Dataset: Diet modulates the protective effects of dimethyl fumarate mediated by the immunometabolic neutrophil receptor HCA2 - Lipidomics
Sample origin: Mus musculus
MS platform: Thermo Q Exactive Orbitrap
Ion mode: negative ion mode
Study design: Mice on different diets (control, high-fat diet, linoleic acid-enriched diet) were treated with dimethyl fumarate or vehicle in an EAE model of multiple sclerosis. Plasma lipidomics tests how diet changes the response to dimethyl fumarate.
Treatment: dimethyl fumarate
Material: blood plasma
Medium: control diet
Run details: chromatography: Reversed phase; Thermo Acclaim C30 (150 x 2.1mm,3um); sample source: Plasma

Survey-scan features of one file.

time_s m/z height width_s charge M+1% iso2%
776 1620.214 2.1e6 16 1 90 50
776 1711.256 1.3e6 16 1 109 60
776 1688.203 1.3e6 16 1 103 53
776 1779.243 9.3e5 16 1 106 69
776 1756.189 8.5e5 19 1 101 57
776 778.577 7.9e5 19 1 54 -
780 923.649 5.3e6 18 1 54 16
780 991.636 2.2e6 22 1 52 20
780 1059.623 1.1e6 22 1 57 18
782 1036.572 1.5e6 30 1 56 17
782 572.433 1.1e6 13 1 30 -
782 1104.558 8.5e5 30 1 60 20
788 826.645 7.3e5 15 1 51 14
792 860.584 1.0e6 18 1 52 14
792 1480.892 8.8e5 18 1 84 77
794 858.626 5.1e6 20 1 54 -
794 728.563 3.9e6 15 1 44 11
794 796.550 7.5e5 15 1 48 12
797 829.648 4.3e6 17 1 52 14
797 882.626 1.8e6 17 1 56 23
797 800.629 1.2e6 11 1 51 14
797 897.635 8.4e5 17 1 53 14
797 754.623 8.0e5 11 1 48 14
803 744.559 1.8e6 17 1 45 -
811 852.662 3.0e6 13 1 57 17
811 806.656 1.3e6 13 1 55 15
820 862.600 8.9e5 15 1 53 15
820 926.615 8.9e5 19 1 51 16
820 860.633 7.9e5 18 - - -
828 836.585 1.4e6 14 1 50 -
828 890.632 7.6e5 20 1 56 -
830 1468.894 1.3e7 13 1 82 38
830 843.664 4.7e6 16 1 51 14
830 911.651 9.2e5 16 1 54 16
833 1536.881 2.0e6 13 1 84 40
833 842.676 2.0e6 11 - - -
833 888.682 1.2e6 11 1 54 16
833 1604.867 8.1e5 13 1 95 46
841 778.580 1.3e6 13 1 49 15
846 817.648 9.7e5 21 1 50 13
853 802.579 5.1e6 12 1 51 16
853 870.567 1.1e6 12 1 53 16
853 846.627 9.5e5 23 1 48 13
854 838.601 1.4e6 13 1 48 14
857 892.648 9.6e5 22 1 55 -
861 872.687 8.1e5 13 1 51 17
865 529.464 1.2e7 9 1 38 8
865 780.595 2.0e6 13 1 50 13
868 665.367 9.2e5 13 1 39 33
868 675.396 7.9e5 13 1 40 9
871 843.663 3.5e6 19 1 51 14
871 846.671 8.9e5 15 1 53 -
874 728.562 8.6e5 15 1 46 -
877 804.593 6.0e6 15 1 52 15
877 872.581 1.4e6 12 1 50 16
886 778.576 9.6e6 13 1 54 -
886 868.643 2.3e6 17 1 53 25
886 1062.641 1.5e6 23 1 32 8
886 846.564 1.5e6 16 1 44 -
887 857.676 1.6e8 14 1 54 16
887 925.663 2.1e7 17 1 54 17
887 797.653 2.0e7 14 1 50 16
887 1670.351 8.3e6 14 1 103 57
887 993.651 6.1e6 20 1 60 16
887 1738.337 4.4e6 14 1 102 56
887 1806.324 2.5e6 14 1 119 67
887 871.692 1.6e6 14 1 66 19
887 1874.310 1.3e6 17 1 120 83
887 847.647 1.1e6 17 1 55 37
887 1942.297 9.6e5 17 1 104 53
887 939.678 8.6e5 17 1 62 17
887 1591.249 8.5e5 10 1 100 43
887 2551.000 7.8e5 14 1 184 -
887 2483.013 7.3e5 14 1 200 -
887 901.703 7.3e5 14 1 66 -
890 1482.904 2.5e7 14 1 82 39
890 1170.289 1.0e6 11 2 129 -
890 1577.128 9.3e5 11 2 108 -
893 1061.638 2.5e6 23 - - -
893 1550.891 1.6e6 14 1 80 45
893 730.576 1.6e6 16 1 36 11
897 1129.625 1.5e6 26 1 60 21
897 1197.612 8.5e5 26 - - -
897 806.608 8.1e5 27 1 44 25
900 834.624 3.8e6 19 1 50 16
900 860.639 1.7e6 27 1 55 18
906 831.661 2.8e7 17 1 51 14
906 899.649 4.8e6 17 1 55 15
906 771.639 4.4e6 17 1 44 12
906 754.577 2.3e6 14 1 45 -
906 967.636 2.3e6 17 1 55 16
906 1035.623 1.4e6 20 1 60 19
906 1103.610 9.6e5 20 1 60 18
909 780.592 1.0e7 14 1 51 15
909 848.580 1.8e6 14 1 47 14
909 916.568 8.1e5 14 1 53 20
912 690.605 2.5e6 11 1 47 12
912 644.599 1.7e6 11 1 46 12
912 898.701 1.3e6 13 1 55 19
914 854.674 2.3e7 13 1 56 17
914 808.668 9.9e6 13 1 52 15
914 527.448 4.0e6 12 1 36 7
914 844.645 3.6e6 15 1 56 31
914 922.662 3.0e6 11 1 56 16
914 871.663 1.6e6 12 1 52 17
925 828.660 1.1e7 12 1 52 15
925 782.654 6.0e6 12 1 51 13
925 756.593 4.2e6 13 1 48 14
925 818.632 1.9e6 12 1 51 38
925 896.646 1.5e6 12 1 54 17
925 824.581 8.5e5 13 1 53 12
933 859.689 2.4e6 16 1 52 19
938 527.448 3.3e7 12 1 38 8
939 1496.923 1.0e6 11 1 76 39
942 664.627 1.4e6 12 1 48 12
942 710.633 1.1e6 12 1 47 12
945 871.695 1.4e6 16 1 57 15
953 684.617 1.7e6 12 1 47 12
955 638.611 2.2e6 12 1 46 11
957 844.690 8.8e5 11 - - -
961 845.678 2.0e7 15 1 52 15
961 913.666 4.4e6 15 1 53 17
961 785.655 2.6e6 15 1 49 13
961 981.653 2.4e6 17 1 55 17
961 1049.641 1.7e6 17 1 56 17
961 1117.628 1.2e6 17 1 63 23
961 1185.616 8.6e5 17 1 62 23
961 1253.602 7.2e5 17 1 62 19
971 808.626 1.3e6 12 1 50 15
973 842.676 6.1e6 10 1 54 16
973 796.670 2.8e6 10 1 53 15
973 910.664 9.7e5 10 1 56 20
973 832.648 8.7e5 10 1 52 54
975 874.703 7.6e5 11 1 57 15
987 806.610 8.4e5 13 1 49 -
990 692.622 9.7e6 11 1 49 12
990 646.616 6.1e6 11 1 45 11
990 682.593 2.9e6 11 1 46 35
990 709.612 2.4e6 11 1 49 12
993 758.609 1.4e6 13 1 48 24
1000 652.626 2.3e6 13 1 46 11
1000 698.632 1.8e6 13 1 44 11
1002 666.605 5.4e6 11 1 44 11
1002 620.599 3.2e6 11 1 40 9
1002 808.624 1.2e6 11 1 51 -
1002 656.576 9.5e5 11 1 40 35
1006 859.692 3.4e7 14 1 53 15
1006 927.680 7.4e6 14 1 56 16
1006 799.670 4.0e6 14 1 50 13
1006 995.667 3.6e6 14 1 53 17
1006 1063.655 2.4e6 16 1 58 18
1006 1131.642 1.9e6 16 1 59 21
1006 1199.629 1.3e6 16 1 56 18
1006 1267.615 9.1e5 18 1 57 27
1014 856.690 1.1e7 9 1 55 17
1014 810.684 4.8e6 9 1 53 15
1014 924.678 1.7e6 9 1 53 18
1014 846.661 1.6e6 11 1 50 39
1016 873.678 1.0e6 11 1 57 15
1020 694.638 7.7e5 10 1 49 14
1030 668.624 7.7e5 11 1 47 11
1036 745.617 4.2e6 11 1 53 15
1039 666.643 2.2e6 10 1 49 11
1039 712.649 1.8e6 10 1 47 12
1043 680.623 4.2e6 11 1 45 12
1043 634.617 2.4e6 11 1 46 11
1043 670.594 1.3e6 11 1 48 36
1043 697.613 1.2e6 11 1 46 11
1047 873.712 1.0e6 17 1 57 16
1066 682.640 7.6e5 10 1 47 12
1078 694.638 8.8e6 12 1 49 12
1078 648.632 5.1e6 12 1 47 11
1078 684.609 2.8e6 12 1 45 37
1078 711.628 2.3e6 12 1 50 12
1099 696.656 9.3e5 11 1 48 12
1103 794.627 8.6e5 10 1 61 18
1109 708.656 9.3e5 10 1 49 12
1185 588.900 1.0e6 70 - - -
1185 520.911 9.0e5 79 - - -
1238 361.163 7.3e5 88 1 20 3
1257 588.898 7.4e5 11 1 11 -
1304 588.899 7.5e5 11 1 11 4
2205 588.898 2.4e6 10 1 10 4
2205 656.885 2.1e6 9 1 12 4
2205 520.910 1.8e6 10 1 11 4
2205 724.873 1.8e6 10 1 13 5
2205 792.860 1.7e6 9 1 12 4
2205 860.848 1.3e6 9 1 16 -
2205 928.836 1.0e6 9 1 16 -
2205 602.914 8.6e5 10 1 9 -
2205 738.889 8.3e5 10 1 10 -
2205 996.823 8.2e5 9 1 18 7
2205 806.876 7.3e5 10 1 15 -
2205 670.901 7.3e5 10 1 13 6
2205 1064.810 7.3e5 9 1 20 -
2215 500.785 1.0e6 5 - - -
2215 498.785 9.6e5 5 - - -
2215 512.801 8.6e5 5 - - -
2215 514.801 8.1e5 5 - - -
2215 483.798 7.9e5 5 - - -
2215 469.782 7.9e5 5 - - -
2215 352.854 7.6e5 5 - - -
